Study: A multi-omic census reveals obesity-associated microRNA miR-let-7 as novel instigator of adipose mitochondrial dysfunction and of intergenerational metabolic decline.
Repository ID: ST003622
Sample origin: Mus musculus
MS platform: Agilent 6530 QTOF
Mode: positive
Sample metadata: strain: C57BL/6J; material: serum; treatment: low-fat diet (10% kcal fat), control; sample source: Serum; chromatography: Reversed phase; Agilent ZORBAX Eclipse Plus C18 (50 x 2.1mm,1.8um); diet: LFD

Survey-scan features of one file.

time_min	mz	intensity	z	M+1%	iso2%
5.28	637.260	7.7e4	1	27	7
5.28	659.242	2.2e4	-	-	-
5.28	653.233	8.4e3	1	31	18
5.28	207.159	4.5e4	1	12	-
5.28	229.141	2.0e4	1	11	-
5.28	224.186	1.8e4	1	10	-
5.31	660.307	1.2e4	1	24	8
5.31	697.260	5.5e3	1	33	-
5.31	676.332	6.2e4	1	32	9
5.31	681.288	4.7e4	1	32	8
5.33	720.358	3.1e4	1	36	9
5.33	725.313	2.3e4	1	33	-
5.33	703.329	1.7e4	1	35	9
5.36	764.384	1.1e4	1	35	11
5.36	769.338	7.6e3	1	37	11
5.36	747.353	4.6e3	1	41	13
5.37	183.101	8.2e3	-	-	-
5.40	100.076	6.0e3	-	-	-
5.42	281.172	5.4e3	1	19	-
5.43	241.180	1.0e4	-	-	-
5.44	244.155	1.8e5	1	13	2
5.44	227.128	1.7e5	1	13	2
5.44	249.110	1.2e5	1	14	2
5.44	265.084	1.3e4	1	16	10
5.44	165.091	1.0e4	1	12	-
5.44	133.085	4.6e3	-	-	-
5.47	191.070	3.8e4	1	12	-
5.48	209.082	2.0e4	1	13	-
5.49	271.155	3.3e5	1	15	2
5.49	288.181	3.2e5	1	15	2
5.49	77.039	4.8e3	1	10	-
5.49	293.136	2.5e5	1	15	2
5.49	309.110	2.0e4	1	16	9
5.53	332.208	5.9e5	1	17	3
5.53	337.163	3.2e5	1	16	3
5.53	315.181	1.8e5	1	17	3
5.53	353.136	2.7e4	1	20	10
5.55	376.234	5.8e5	1	20	3
5.55	381.189	2.3e5	1	20	3
5.55	359.207	8.5e4	1	22	3
5.55	397.162	2.7e4	1	19	9
5.55	302.160	4.9e3	1	22	-
5.57	425.215	1.2e5	1	21	4
5.57	441.189	2.3e4	1	23	14
5.58	420.260	5.1e5	1	22	4
5.58	403.233	4.1e4	1	22	-
5.58	346.187	4.4e3	-	-	-
5.59	469.241	6.2e4	1	23	4
5.59	447.259	1.8e4	1	26	6
5.59	485.215	1.8e4	1	25	15
5.59	464.286	3.2e5	1	24	5
5.60	508.313	1.7e5	1	25	5
5.60	513.267	3.2e4	1	27	6
5.60	529.241	1.0e4	1	27	-
5.60	491.285	8.0e3	1	27	-
5.61	573.267	5.0e3	-	-	-
5.62	552.339	7.1e4	1	27	5
5.62	557.294	1.4e4	1	30	8
5.62	390.210	4.6e3	-	-	-
5.62	596.364	2.5e4	1	33	8
5.62	601.321	5.1e3	1	28	-
5.63	434.237	4.8e3	1	23	-
5.63	640.391	8.0e3	1	31	-
5.64	266.173	9.6e3	-	-	-
5.64	226.180	6.4e3	-	-	-
5.64	244.190	1.0e4	1	16	-
5.65	202.143	7.4e3	1	12	-
5.66	295.187	5.2e3	1	19	-
5.70	274.274	2.2e4	1	17	-
5.71	373.273	6.5e3	-	-	-
5.73	175.075	8.2e3	1	10	-
5.73	193.085	6.4e3	-	-	-
5.84	228.159	4.6e3	-	-	-
5.84	304.286	5.5e3	1	23	-
5.86	391.283	6.1e3	1	24	-
5.88	365.277	1.4e4	-	-	-
5.88	343.295	1.1e4	1	30	-
5.90	228.269	6.1e4	1	15	-
5.92	256.301	2.5e4	1	23	-
5.96	559.170	5.6e3	-	-	-
5.97	219.138	5.0e3	-	-	-
6.00	448.255	5.0e3	-	-	-
6.01	404.230	8.1e3	1	25	-
6.01	302.307	4.5e3	1	19	-
6.02	360.202	1.4e4	1	18	-
6.02	365.159	4.8e3	1	18	-
6.03	316.176	1.5e4	-	-	-
6.03	250.178	1.2e4	1	15	-
6.03	321.131	7.9e3	-	-	-
6.03	228.196	1.2e4	1	17	-
6.03	603.197	1.1e4	1	33	-
6.05	277.106	6.0e3	-	-	-
6.05	272.151	5.5e3	-	-	-
6.05	249.150	6.7e3	-	-	-
6.07	647.222	1.1e4	1	33	10
6.09	691.252	6.0e3	1	34	-
6.10	691.246	4.8e3	1	43	-
6.10	87.045	7.5e3	-	-	-
6.11	227.126	2.8e4	1	12	-
6.11	205.144	1.5e4	-	-	-
6.11	155.106	1.2e4	1	14	-
6.11	109.101	4.8e3	-	-	-
6.13	373.275	1.7e4	1	28	-
6.13	426.322	1.4e4	1	28	-
6.13	355.263	8.2e3	1	32	-
6.13	817.581	6.6e3	1	55	-
6.14	233.154	1.9e4	1	21	-
6.18	340.358	4.9e3	1	27	-
6.19	304.300	7.9e3	1	23	-
6.20	256.301	6.8e4	1	20	-
6.23	158.154	2.6e4	1	10	-
6.23	342.373	4.9e3	-	-	-
6.26	244.134	4.5e4	1	17	-
6.26	188.070	1.0e4	1	15	-
6.26	340.357	6.0e3	1	25	-
6.32	393.310	5.9e3	1	21	-
6.32	371.326	5.7e3	1	25	-
6.32	241.180	1.2e4	1	15	-
6.32	263.162	5.4e3	-	-	-
6.33	298.347	6.0e3	1	25	-
6.38	922.010	1.0e4	-	-	-
6.38	380.256	6.3e3	1	25	-
6.39	423.235	5.0e3	-	-	-
6.39	261.149	5.2e3	1	21	-
6.42	177.055	3.6e4	1	11	-
6.42	149.023	1.3e4	-	-	-
6.42	223.097	2.4e4	1	15	-
6.42	332.332	4.6e3	1	33	-
6.45	284.331	7.3e3	1	22	-
6.46	121.051	9.4e4	1	7	-
6.46	409.176	7.8e3	1	20	-
6.46	235.133	5.7e3	-	-	-
6.50	495.126	6.2e3	1	25	-
6.52	326.379	1.8e5	1	23	3
6.55	485.190	8.6e3	1	22	-
6.55	480.234	5.7e3	-	-	-
6.55	501.164	5.2e3	1	28	17
6.59	430.389	5.5e3	1	30	-
6.68	480.235	7.5e3	1	33	7
6.69	485.190	1.2e4	1	26	-
6.69	501.164	6.0e3	1	31	17
6.71	337.235	1.2e4	1	22	-
6.71	332.280	6.6e3	-	-	-
6.75	544.340	5.2e3	1	30	10
6.76	307.189	1.2e4	1	18	-
6.76	302.234	4.5e3	-	-	-
6.77	104.107	1.7e4	1	6	-
6.78	542.322	6.1e3	1	35	-
6.78	520.340	1.7e4	1	31	7
6.90	200.202	4.6e3	1	15	-
6.99	267.173	2.1e5	1	12	2
6.99	98.985	4.7e4	-	-	-
6.99	211.110	4.4e4	1	10	-
6.99	533.337	2.1e4	1	28	-
6.99	155.047	2.0e4	-	-	-
7.00	289.155	5.9e4	1	14	-
7.00	368.425	1.3e4	1	29	-
7.00	312.230	6.1e3	-	-	-
7.02	64.016	1.8e4	-	-	-
7.03	243.136	4.5e3	-	-	-
7.14	518.322	7.8e3	1	29	-
7.14	104.107	2.2e4	-	-	-
7.14	496.340	1.7e4	1	34	7
7.18	335.221	5.3e3	-	-	-
7.25	383.205	6.5e4	1	22	-
7.25	361.223	2.3e4	1	20	-
7.25	399.179	1.1e4	1	18	-
7.25	378.249	8.2e3	-	-	-
7.28	101.075	4.6e3	-	-	-
7.29	144.982	6.3e4	1	6	43
7.29	103.956	1.6e4	1	5	42
7.30	279.160	1.3e4	1	16	-
7.31	205.087	4.6e3	-	-	-
7.33	233.194	5.4e3	-	-	-
7.48	810.557	9.8e3	1	46	13
7.50	766.530	1.3e4	1	39	15
7.51	722.504	1.3e4	1	40	11
7.53	678.478	1.2e4	1	40	13
7.55	634.452	9.7e3	1	42	11
7.56	425.215	1.5e4	1	22	-
7.56	403.233	8.6e3	1	22	-
7.56	590.426	8.6e3	1	35	10
7.58	546.399	7.1e3	1	32	9
7.60	502.374	6.8e3	1	30	9
7.60	463.303	5.1e3	1	29	-
7.60	414.321	5.0e3	1	34	-
7.74	899.441	7.7e3	1	49	-
7.78	433.331	5.7e3	1	33	-
7.89	398.233	7.4e3	1	28	-
7.92	102.128	1.0e4	-	-	-
7.98	512.417	4.7e3	1	48	-
7.98	457.273	5.1e3	-	-	-
7.99	468.391	7.3e3	1	29	-
7.99	385.292	6.9e3	1	26	-
8.00	336.311	2.0e4	1	24	-
8.00	380.337	1.9e4	1	25	5
8.00	424.364	1.3e4	1	29	-
8.00	341.267	9.1e3	1	20	-
8.00	319.285	9.0e3	1	18	-
8.00	363.309	6.7e3	-	-	-
